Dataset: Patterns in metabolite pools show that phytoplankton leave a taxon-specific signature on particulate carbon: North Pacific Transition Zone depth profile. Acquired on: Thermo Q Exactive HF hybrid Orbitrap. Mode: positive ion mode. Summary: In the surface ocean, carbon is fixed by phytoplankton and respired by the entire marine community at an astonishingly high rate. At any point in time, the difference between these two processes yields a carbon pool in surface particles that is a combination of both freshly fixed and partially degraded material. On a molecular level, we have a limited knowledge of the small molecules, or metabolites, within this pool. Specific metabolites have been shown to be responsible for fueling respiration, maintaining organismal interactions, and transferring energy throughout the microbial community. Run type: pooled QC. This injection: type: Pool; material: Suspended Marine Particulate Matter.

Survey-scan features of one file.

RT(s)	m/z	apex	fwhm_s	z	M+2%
6	101.060	5.2e5	5	-	-
6	97.065	3.3e5	5	-	-
6	113.060	2.9e5	5	-	-
7	214.089	4.1e7	3	1	4
7	84.081	2.1e7	3	1	-
7	124.087	1.7e7	3	1	-
7	179.093	1.5e7	3	-	-
7	84.056	1.1e7	3	-	-
7	85.040	4.8e6	3	-	-
7	126.066	3.8e6	4	1	-
7	98.072	3.4e6	3	-	-
7	99.056	3.3e6	4	-	-
7	158.027	3.0e6	3	-	-
7	123.079	2.6e6	4	-	-
7	231.116	2.1e6	3	1	-
7	112.051	2.1e6	4	-	-
7	137.082	1.6e6	4	-	-
7	80.050	1.4e6	8	-	-
7	118.065	1.3e6	4	1	-
7	81.045	1.1e6	4	-	-
7	141.000	1.1e6	3	-	-
7	113.071	1.1e6	4	-	-
7	95.050	1.0e6	3	-	-
7	161.082	8.2e5	6	-	-
7	68.050	8.1e5	4	-	-
7	149.082	7.6e5	3	-	-
7	167.093	7.3e5	4	-	-
7	60.045	7.3e5	4	-	-
7	82.066	7.0e5	5	-	-
7	140.082	6.7e5	3	-	-
7	96.056	5.6e5	4	-	-
7	115.076	4.9e5	4	-	-
7	72.045	3.8e5	4	-	-
7	136.022	3.5e5	4	-	-
7	138.066	3.4e5	4	-	-
7	107.061	3.3e5	5	-	-
7	102.092	3.3e5	36	-	-
7	111.067	2.8e5	81	-	-
8	74.097	2.2e7	3	-	-
8	88.076	2.0e6	23	-	-
8	111.092	1.4e6	5	-	-
8	72.081	1.2e6	8	1	-
8	113.108	1.1e6	5	-	-
8	125.107	5.7e5	68	-	-
8	99.092	5.6e5	4	-	-
8	114.092	5.0e5	9	-	-
8	101.108	4.6e5	5	-	-
8	100.112	4.0e5	5	-	-
8	70.066	3.2e5	35	-	-
9	296.045	1.1e7	6	-	-
9	168.069	9.4e5	6	1	-
10	61.040	1.2e6	324	-	-
10	338.342	5.1e5	19	1	-
10	282.279	3.8e5	18	1	-
10	357.098	3.4e5	11	-	-
16	94.066	7.8e5	22	1	-
18	114.092	3.9e5	14	-	-
35	132.102	5.4e5	72	-	-
39	92.037	3.4e5	47	-	-
76	445.166	3.5e5	79	1	-
94	333.206	3.3e5	6	1	-
96	321.242	3.8e5	6	1	-
96	339.253	8.8e5	7	1	-
96	299.200	6.6e5	7	1	-
96	317.211	4.2e5	7	1	-
100	391.285	5.1e5	6	1	-
104	311.222	5.6e5	9	1	-
104	217.107	4.4e5	6	-	-
106	375.290	3.4e5	7	1	-
106	163.133	3.2e5	6	-	-
108	171.149	3.9e5	13	1	-
111	172.133	3.3e5	10	-	-
112	99.092	7.0e5	5	-	-
112	245.186	3.9e5	9	1	-
115	190.032	1.1e6	5	1	-
115	226.180	6.4e5	6	1	-
115	244.191	6.3e5	6	1	-
115	207.059	5.9e5	5	-	-
115	388.254	5.5e5	5	1	-
115	241.118	3.2e5	5	-	-
115	135.102	3.0e5	5	-	-
118	344.228	7.8e5	6	1	5
120	300.201	8.0e5	5	1	23
120	283.175	3.4e5	5	-	-
121	385.110	4.4e5	6	1	-
121	231.170	4.4e5	10	1	-
122	123.092	5.1e5	10	1	13
122	192.159	3.7e5	6	-	-
123	84.081	9.4e5	561	-	-
124	239.149	9.8e5	6	1	-
124	256.175	5.7e5	5	1	-
129	114.092	2.6e6	6	1	-
129	186.113	9.4e5	7	1	-
129	226.144	7.8e5	7	1	-
129	253.191	4.8e5	8	1	-
129	324.846	3.6e5	111	-	-
130	195.123	3.2e6	6	1	1
130	212.149	6.3e5	6	-	-
131	119.086	6.4e5	5	1	-
133	91.055	5.2e5	14	-	-
134	181.026	4.6e5	5	-	-
134	137.096	3.3e5	13	-	-
135	183.102	1.3e6	13	1	-
135	202.180	9.5e5	7	1	-
135	218.139	5.2e5	13	1	-
136	165.091	9.0e5	14	1	-
137	227.175	5.4e5	5	-	-
138	239.175	3.6e6	5	1	-
138	119.086	6.0e5	8	-	-
138	147.080	3.9e5	14	-	-
138	187.144	3.2e5	5	-	-
138	210.160	3.0e5	6	-	-
139	182.118	6.4e6	12	1	-
139	151.096	4.5e6	4	1	2
139	168.123	2.9e6	4	1	7
139	153.074	2.4e6	5	1	3
139	132.102	1.8e6	5	1	-
139	239.139	1.0e6	5	1	-
139	185.100	9.9e5	5	1	10
139	100.076	8.9e5	5	-	-
139	203.139	8.0e5	5	-	-
139	165.114	8.0e5	5	1	6
139	247.167	5.1e5	5	-	-
139	166.098	4.2e5	137	-	-
139	130.086	3.6e5	6	-	-
139	282.170	3.2e5	6	-	-
139	237.123	3.1e5	5	-	-
139	300.192	3.1e5	5	-	-
140	124.087	6.2e6	5	1	2
140	206.139	3.5e6	5	1	-
140	284.149	2.2e6	4	1	-
140	125.082	2.0e6	5	1	17
140	200.128	1.7e6	17	1	-
140	97.076	6.9e5	12	1	-
140	111.056	5.0e5	558	-	-
140	228.123	3.6e5	6	-	-
140	98.072	1.1e6	5	-	-
140	110.072	7.6e5	71	-	-
141	101.071	1.6e6	10	1	-
142	88.113	2.6e6	353	-	-
142	226.107	5.3e5	10	1	-
143	125.071	1.5e6	16	1	-
143	94.046	5.8e5	328	-	-
144	96.064	3.6e5	214	-	-
154	194.104	6.5e5	25	1	-
162	123.055	6.2e5	11	1	-
175	239.175	7.2e5	19	-	-
178	383.218	5.3e5	278	-	-
182	101.071	9.1e5	234	-	-
186	284.149	2.9e5	23	1	-
196	400.244	6.7e5	304	-	-
197	144.982	1.0e7	193	1	43
197	233.915	4.8e6	47	1	92
197	353.936	2.8e6	102	1	45
197	237.911	8.9e5	47	1	-
197	324.846	7.7e5	15	1	44
197	322.848	6.1e5	14	1	-
197	442.869	3.0e5	43	-	-
199	444.867	2.8e5	16	-	-
215	252.109	5.5e5	18	1	-
215	292.014	5.1e5	295	-	-
215	139.050	4.1e5	35	-	-
216	171.084	8.4e6	9	1	1
216	153.074	4.6e6	9	1	-
216	121.040	5.4e5	31	1	-
219	268.014	7.4e5	296	-	-
219	154.080	3.3e5	7	-	-
220	172.091	4.6e5	6	-	-
225	150.113	1.5e6	5	1	-
225	111.092	1.0e6	6	1	-
226	265.003	7.7e5	295	-	-
226	193.120	7.0e5	7	1	-
226	315.301	3.4e5	7	1	-
227	181.127	5.0e5	6	1	-
236	88.076	6.3e5	96	1	-
237	104.071	1.3e6	329	-	-
238	124.039	8.7e5	40	-	-
241	270.134	3.1e5	37	1	-
248	214.064	1.6e6	55	-	-
248	154.053	3.2e5	13	-	-
262	129.102	3.4e5	18	-	-
270	273.089	1.6e6	21	-	-
270	479.192	5.7e5	21	1	-
270	269.108	3.7e5	20	-	-
273	268.104	3.3e6	21	-	-
273	484.177	3.0e5	23	-	-
277	125.071	7.9e5	157	-	-
288	136.062	7.6e6	17	1	-
298	250.988	6.7e6	294	-	-
298	312.041	1.4e6	261	1	-
298	444.271	4.4e5	271	1	-
298	200.049	3.1e5	55	-	-
304	114.066	3.1e5	17	-	-
310	184.073	3.5e5	27	1	-
312	181.102	5.7e5	24	-	-
322	166.086	3.1e6	22	1	-
322	120.081	2.1e6	22	1	-
322	154.053	9.6e5	15	-	-
322	215.106	2.8e5	14	-	-
324	90.092	9.3e5	108	1	-
325	92.037	3.9e5	493	-	-
326	126.066	1.8e6	22	1	-
329	125.071	7.3e5	8	-	-
330	199.181	3.0e5	28	1	-
331	353.936	3.9e6	70	-	-
331	355.934	1.7e6	64	-	-
332	139.058	1.1e7	21	1	1
332	140.059	5.9e5	20	1	-
333	94.066	1.2e6	21	1	-
333	442.869	8.2e5	20	1	94
333	192.888	4.6e5	18	-	-
334	96.045	3.2e5	23	-	-
335	138.055	1.5e8	21	-	-
335	144.982	1.9e7	26	1	45
335	233.915	1.5e7	17	1	89
335	324.846	5.4e6	13	1	47
335	322.847	4.2e6	13	1	-
335	237.911	3.0e6	17	-	-
335	413.778	1.1e6	11	1	76
335	194.886	4.4e5	17	-	-
335	328.842	3.7e5	14	-	-
335	103.956	3.6e5	23	-	-
335	411.780	6.6e5	11	1	-
335	119.061	3.1e5	22	-	-
337	83.061	9.9e6	644	1	-
337	88.076	3.9e5	14	-	-
338	174.022	1.6e6	16	1	4
338	165.008	3.2e5	34	-	-
348	61.040	1.1e6	58	-	-
353	118.123	4.2e5	21	1	-
365	116.144	1.9e6	432	-	-
383	125.082	6.3e5	150	-	-
388	198.099	3.5e5	24	-	-
389	137.046	3.9e6	26	1	-
389	232.118	3.3e6	21	1	2
389	125.071	9.3e5	70	-	-
389	150.077	6.2e5	15	1	-
389	94.046	4.8e5	58	-	-
392	104.071	1.0e6	67	-	-
392	126.103	3.0e5	259	-	-
397	112.051	3.6e6	17	1	-
398	144.102	5.9e6	22	-	-
398	228.098	6.2e5	15	1	-
404	145.105	4.9e5	21	-	-
405	219.170	7.2e5	13	-	-
405	212.139	2.8e5	26	-	-
407	132.102	7.3e6	22	1	-
407	656.253	3.9e5	31	1	-
409	76.076	1.9e8	22	1	-
409	234.077	1.2e6	471	-	-
410	445.166	7.2e5	37	1	7
410	207.170	5.1e5	15	1	-
410	240.077	2.8e5	14	1	-
411	151.144	6.5e7	15	1	-
411	285.144	5.6e6	30	1	2
411	490.057	1.5e6	17	1	48
411	184.064	6.4e5	14	1	-
411	152.141	5.1e5	15	-	-
411	213.066	4.5e5	17	-	-
412	401.125	9.8e6	16	1	1
412	179.024	1.0e6	20	-	-
412	463.046	6.9e5	18	1	49
412	326.056	6.1e5	26	-	-
412	181.022	4.9e5	20	-	-
412	206.035	3.9e5	20	-	-
413	138.055	9.8e5	4	-	-
413	429.005	5.1e5	27	-	-
413	269.955	3.6e5	22	-	-
413	193.155	3.3e5	19	-	-
413	267.957	3.3e5	23	-	-
414	77.080	6.6e6	22	1	-
415	78.081	4.5e5	22	-	-
417	76.111	3.0e5	9	-	-
419	223.094	4.9e5	9	1	-
421	112.051	1.1e7	12	1	-
421	323.138	2.9e5	13	-	-
423	157.097	1.8e6	17	1	-
423	98.072	4.6e5	16	-	-
424	361.160	6.2e5	18	1	-
425	106.087	2.4e6	16	1	-
425	125.082	5.4e5	156	-	-
425	88.076	5.3e5	138	-	-
425	162.113	3.7e5	18	-	-
426	160.097	3.5e5	17	-	-
427	152.071	1.7e6	16	-	-
427	130.086	6.0e5	16	-	-
429	61.040	9.7e5	11	-	-
430	96.064	5.0e5	139	-	-
431	150.058	1.5e6	13	1	5
431	133.032	3.7e5	18	-	-
432	153.077	2.1e6	16	1	4
432	136.051	5.0e5	15	-	-
433	104.071	1.4e6	32	-	-
433	126.066	1.4e6	76	-	-
433	213.123	4.4e5	236	1	-
433	87.094	3.8e5	16	-	-
434	95.061	8.8e6	197	-	-
434	112.087	4.6e6	183	1	-
434	86.097	1.0e6	17	-	-
434	133.099	9.5e5	17	1	-
434	110.072	4.5e5	88	-	-
437	63.064	3.0e5	34	-	-
438	179.005	9.2e5	16	-	-
438	109.076	5.5e5	256	-	-
439	423.183	1.0e6	193	-	-
440	118.154	5.4e5	9	-	-
442	118.418	5.9e5	10	-	-
442	118.181	3.9e5	19	-	-
444	117.993	3.8e5	5	-	-
444	656.253	3.0e5	27	-	-
444	120.093	9.2e5	19	-	-
444	141.031	4.5e5	9	-	-
445	120.091	3.0e6	17	-	-
447	119.084	2.7e6	17	1	-
448	118.086	7.6e8	17	1	-
448	235.165	2.4e6	12	1	-
448	88.113	1.6e6	6	-	-
448	117.755	7.6e5	13	-	-
448	176.140	4.8e5	14	-	-
448	124.041	4.0e5	26	-	-
448	326.844	3.1e5	23	-	-
449	141.066	5.6e6	15	1	-
449	442.869	3.3e5	27	-	-
449	140.068	2.9e5	15	-	-
450	204.123	2.6e6	19	1	-
450	324.846	5.3e5	29	-	-
450	117.991	4.7e5	18	-	-
450	444.867	3.2e5	24	-	-
451	322.848	4.7e5	25	-	-
451	118.018	3.0e5	17	-	-
451	329.174	2.8e5	15	-	-
451	117.967	2.8e5	14	-	-
452	130.159	4.8e5	255	-	-
456	233.915	3.9e6	63	-	-
456	235.913	3.4e6	64	-	-
456	353.936	2.6e6	69	-	-
456	186.124	1.6e6	100	-	-
456	237.911	7.8e5	64	-	-
458	152.057	5.0e5	14	1	-
463	205.097	6.3e5	18	1	-
463	188.071	5.2e5	17	1	-
463	132.102	5.7e5	12	-	-
464	94.046	8.8e5	38	-	-
467	273.148	1.2e6	63	-	-
467	139.143	6.0e5	15	1	-
467	317.134	3.9e5	15	1	-
467	131.118	2.8e5	72	-	-
468	141.051	4.0e5	27	-	-
470	98.072	3.7e5	140	-	-
470	63.064	2.9e5	45	-	-
472	160.097	4.1e5	20	1	-
472	242.106	3.5e5	15	-	-
476	175.108	1.1e6	15	1	-
476	137.046	8.8e5	24	-	-
477	275.091	3.8e5	71	-	-
477	269.088	2.8e5	23	1	-
478	62.061	9.8e6	492	-	-
478	94.066	4.3e5	13	-	-
478	158.081	3.9e5	16	-	-
480	138.055	7.7e7	15	1	-
480	141.051	4.4e5	35	-	-
481	355.934	1.1e6	69	-	-
481	132.102	5.0e5	10	-	-
482	84.064	3.6e5	4	-	-
483	132.102	5.1e5	10	-	-
485	84.064	3.9e5	56	-	-
487	61.040	1.6e6	115	-	-
487	338.342	4.0e5	115	-	-
488	347.145	2.0e6	16	1	3
488	176.128	1.9e6	16	1	-
488	116.144	1.5e6	152	-	-
488	130.159	3.9e5	136	-	-
490	139.050	4.0e5	10	-	-
491	148.097	2.6e6	34	1	-
491	112.051	8.4e5	14	-	-
491	244.093	4.6e5	13	1	-
492	122.081	1.9e6	13	1	-
494	104.071	2.5e6	57	1	-
495	143.082	1.2e7	15	1	-
495	72.081	3.7e5	5	-	-
496	97.076	9.2e5	18	1	-
499	72.081	4.8e5	30	-	-
500	176.092	4.3e5	15	-	-
500	170.118	3.3e5	18	-	-
503	114.987	5.4e5	13	-	-
504	162.112	1.1e7	17	1	-
504	157.097	1.2e6	15	-	-
504	129.102	3.4e5	91	-	-
505	152.057	8.6e6	12	1	-
506	168.069	8.8e5	15	-	-
507	285.144	1.0e6	16	1	-
507	126.137	6.3e5	19	1	-
507	241.030	5.5e5	14	1	32
507	605.744	4.9e5	23	-	-
507	312.888	4.2e5	24	-	-
507	283.907	4.0e5	36	1	-
507	114.559	3.0e5	68	-	-
508	106.087	5.0e5	21	1	-
511	114.987	5.4e5	15	-	-
511	146.118	3.5e5	16	-	-
